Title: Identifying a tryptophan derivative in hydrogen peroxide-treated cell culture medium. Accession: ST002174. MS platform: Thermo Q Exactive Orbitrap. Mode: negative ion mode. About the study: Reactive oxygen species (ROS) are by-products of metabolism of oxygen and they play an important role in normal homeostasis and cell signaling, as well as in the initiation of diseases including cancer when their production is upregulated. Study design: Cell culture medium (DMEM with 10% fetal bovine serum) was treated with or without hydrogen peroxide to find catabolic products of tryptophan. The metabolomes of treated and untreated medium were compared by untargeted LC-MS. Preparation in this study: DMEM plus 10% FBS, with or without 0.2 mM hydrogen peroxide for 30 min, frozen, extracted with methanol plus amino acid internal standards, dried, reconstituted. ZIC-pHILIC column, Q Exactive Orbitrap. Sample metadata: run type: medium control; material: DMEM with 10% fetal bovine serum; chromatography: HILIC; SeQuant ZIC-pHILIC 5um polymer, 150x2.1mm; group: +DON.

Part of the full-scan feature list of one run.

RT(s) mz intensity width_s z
748 150.030 1.6e6 12 -
748 105.037 4.4e5 12 -
748 148.023 3.1e5 12 1
759 103.003 6.9e5 14 1
760 333.060 2.1e6 12 1
768 100.985 4.9e5 205 -
774 137.027 6.0e6 14 -
774 135.020 1.7e6 14 -
774 136.023 8.9e5 13 -
774 134.017 7.5e5 13 -
774 119.016 3.7e5 13 -
775 133.013 2.6e6 14 -
777 91.021 1.9e6 213 -
777 313.116 2.7e5 13 1
782 165.019 3.4e5 17 1
790 179.055 9.0e6 15 1
790 359.120 5.5e5 12 1
790 201.037 3.5e5 15 1
790 161.045 2.9e5 15 1
791 215.032 1.2e6 12 1
791 565.049 9.6e5 14 1
791 568.059 3.6e5 14 1
791 283.030 2.4e5 11 1
806 170.832 1.0e6 5 -
806 168.835 6.7e5 5 -
806 172.830 5.3e5 5 -
806 90.970 5.1e5 177 -
806 74.993 2.4e5 170 -
811 235.953 3.3e5 41 -
814 434.105 4.0e5 13 1
814 430.098 3.2e5 13 1
814 259.022 2.9e5 13 1
826 96.968 1.5e6 68 -
848 348.903 3.2e5 28 1
849 270.925 8.5e5 30 -
849 168.980 3.1e5 14 1
852 621.180 3.4e5 15 1
852 310.086 2.6e5 15 1
853 252.915 4.8e5 28 -
863 96.959 1.4e7 25 -
